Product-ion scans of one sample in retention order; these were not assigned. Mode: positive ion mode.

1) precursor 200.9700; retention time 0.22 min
84.960  705
102.970  148
120.981  46
134.999  225
153.009  112
162.993  233
163.995  30
172.978  66
190.988  999
191.990  61
200.973  135

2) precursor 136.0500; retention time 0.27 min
91.054  999
92.057  27
107.049  38
109.065  26
118.065  36
119.049  525
131.019  70
136.048  129

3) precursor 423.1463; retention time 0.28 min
59.034  7
80.948  109
95.074  8
165.001  9
185.042  36
190.869  9
203.052  92
303.106  18
328.010  9
363.126  123
365.105  346
366.110  17
405.135  12
423.147  999

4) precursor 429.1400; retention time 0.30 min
86.909  58
205.047  155
267.084  223
429.137  999

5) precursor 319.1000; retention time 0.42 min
72.931  79
107.888  73
125.023  106
157.049  150
157.815  78
188.054  999
201.073  149
203.054  80
319.100  998

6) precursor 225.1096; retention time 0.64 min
55.055  56
101.059  153
126.055  250
225.110  999

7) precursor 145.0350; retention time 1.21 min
84.960  181
97.008  85
102.970  36
120.981  20
121.966  102
122.019  999
140.029  21

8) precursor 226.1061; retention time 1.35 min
55.042  29
64.892  28
81.099  39
90.977  65
126.055  612
207.100  54
226.109  999

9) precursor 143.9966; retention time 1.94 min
56.965  42
78.998  22
84.960  999
97.008  128
102.970  228
120.023  211
120.981  84
122.019  470

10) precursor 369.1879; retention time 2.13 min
128.827  48
211.089  65
350.196  52
369.189  999

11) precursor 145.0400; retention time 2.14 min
84.960  236
85.029  39
97.008  72
99.044  22
102.970  21
104.009  20
105.070  27
117.070  28
121.966  86
122.019  999
140.030  27

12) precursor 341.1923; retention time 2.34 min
52.038  39
62.941  37
70.947  40
70.975  40
301.073  539
341.194  999

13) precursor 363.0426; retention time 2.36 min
75.085  52
84.960  93
91.102  55
112.862  55
193.048  113
208.039  269
213.970  54
226.050  61
230.176  52
335.049  348
353.059  999
363.042  454

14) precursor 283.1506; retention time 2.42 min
206.039  17
207.043  13
265.141  229
266.145  15
283.151  999

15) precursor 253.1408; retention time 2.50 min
80.015  54
196.041  60
235.096  240
253.140  999

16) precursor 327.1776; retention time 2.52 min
76.884  53
81.084  59
89.060  70
197.976  68
254.965  70
327.177  999

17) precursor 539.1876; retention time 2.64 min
55.974  33
79.991  35
175.037  574
253.765  43
321.673  51
487.072  58
539.187  999

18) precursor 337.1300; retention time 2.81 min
63.921  28
78.081  31
232.070  999
233.075  47
238.994  34
305.099  171
306.779  40
319.151  40

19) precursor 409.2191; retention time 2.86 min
391.209  188
397.095  48
409.225  999

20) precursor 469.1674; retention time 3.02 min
113.021  53
178.927  42
185.041  72
282.917  48
451.271  97
469.173  999

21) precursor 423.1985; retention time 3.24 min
52.951  109
67.011  104
73.056  120
76.937  95
95.059  104
117.054  128
167.070  999
181.085  190
193.085  138
256.944  139
278.054  135

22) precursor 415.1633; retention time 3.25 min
227.059  312
245.069  999
246.073  51
263.080  544
415.163  263

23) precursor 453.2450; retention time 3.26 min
143.013  34
265.137  38
364.202  43
413.418  40
432.011  38
453.243  999

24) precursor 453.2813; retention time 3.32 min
50.983  15
56.947  18
106.975  18
121.834  22
251.126  37
435.229  27
435.279  30
453.282  999

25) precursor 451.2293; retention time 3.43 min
89.060  59
187.878  49
333.390  54
335.145  75
433.257  66
451.225  999

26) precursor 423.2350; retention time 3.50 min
254.757  999

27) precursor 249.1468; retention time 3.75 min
93.100  46
99.080  48
107.086  86
119.086  85
121.065  51
129.069  55
131.086  68
135.080  102
145.101  65
161.096  52
163.112  106
171.117  60
185.132  47
189.127  99
191.107  89
214.272  51
231.137  77
249.147  999

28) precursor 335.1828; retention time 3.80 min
50.063  17
51.057  19
70.980  21
123.080  23
149.097  25
335.183  999

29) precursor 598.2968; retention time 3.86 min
72.982  23
83.086  24
86.096  93
126.091  26
184.073  999
202.052  31
331.928  26
345.181  39
346.184  120
347.186  107
381.225  28
471.268  34
472.273  37

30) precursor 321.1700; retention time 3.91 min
51.045  46
96.854  56
107.085  71
109.065  82
157.101  57
261.081  58
321.167  999

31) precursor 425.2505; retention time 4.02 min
101.943  76
123.042  94
137.921  84
165.808  84
351.213  160
384.814  83
425.257  999

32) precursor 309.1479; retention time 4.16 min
105.070  275
107.049  827
133.065  809
137.060  929
147.044  211
147.080  317
157.065  293
157.101  136
161.060  772
162.067  999
185.096  367
229.086  230
235.076  598
255.101  261
267.100  414
277.122  270
291.193  188
309.144  988

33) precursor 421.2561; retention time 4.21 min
72.884  40
81.070  54
99.044  39
107.086  54
114.106  33
123.041  37
125.096  63
149.018  35
163.148  36
191.105  36
421.262  999

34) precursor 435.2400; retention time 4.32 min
95.049  30
95.085  33
105.069  28
107.085  29
109.066  34
125.096  63
204.044  37
235.094  46
291.190  44
319.151  999
320.155  127
361.161  43
377.194  206

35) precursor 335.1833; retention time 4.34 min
81.070  40
84.995  32
99.044  68
107.085  52
125.097  57
137.978  38
158.940  39
163.111  46
335.183  999

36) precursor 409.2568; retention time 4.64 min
58.044  45
71.049  58
81.070  62
125.096  64
127.111  130
182.992  53
241.238  57
257.044  126
409.262  999

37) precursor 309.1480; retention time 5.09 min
105.070  203
107.049  823
131.049  213
133.065  712
137.060  977
147.044  271
147.080  214
157.065  202
161.060  494
162.067  862
175.075  171
185.095  300
229.087  278
235.075  681
255.101  243
267.102  275
277.122  323
309.146  999

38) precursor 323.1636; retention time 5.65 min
91.054  84
95.086  86
105.070  132
107.049  556
121.065  85
131.085  130
133.065  750
147.081  262
151.075  682
161.060  456
176.083  999
177.090  346
185.096  299
189.091  100
203.106  115
229.122  79
281.115  80
323.162  671

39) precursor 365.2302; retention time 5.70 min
193.123  119
249.144  81
252.162  68
365.230  999

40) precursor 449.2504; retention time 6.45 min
54.952  60
95.086  100
115.900  65
122.026  64
155.010  114
165.088  82
219.206  64
249.110  90
307.151  219
449.246  999

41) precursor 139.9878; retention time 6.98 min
55.055  22
56.965  171
57.935  161
72.937  87
74.097  351
90.948  62
98.961  78
98.984  74
113.964  44
114.089  24
116.002  45
116.972  999
134.013  48
139.988  22

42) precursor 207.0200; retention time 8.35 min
83.061  29
113.964  85
114.965  24
115.964  999
116.972  37
124.087  43
131.974  43
133.975  352
148.087  41
165.113  150
165.991  70
166.097  41
184.001  129
190.098  23

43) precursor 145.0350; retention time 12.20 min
62.929  59
84.960  179
97.008  93
102.970  40
103.955  39
120.981  24
121.966  388
122.019  999
126.955  20
140.030  20

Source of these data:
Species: Homo sapiens
Instrument: Q Exactive
Preparation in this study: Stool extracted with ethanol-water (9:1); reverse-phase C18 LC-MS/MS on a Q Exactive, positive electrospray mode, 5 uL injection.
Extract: ethanol-water (9:1)
Time: visit 1
Treatment: baseline (normal sleep)
Method: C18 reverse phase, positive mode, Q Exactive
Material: stool
Project: ONR Primary - Stool
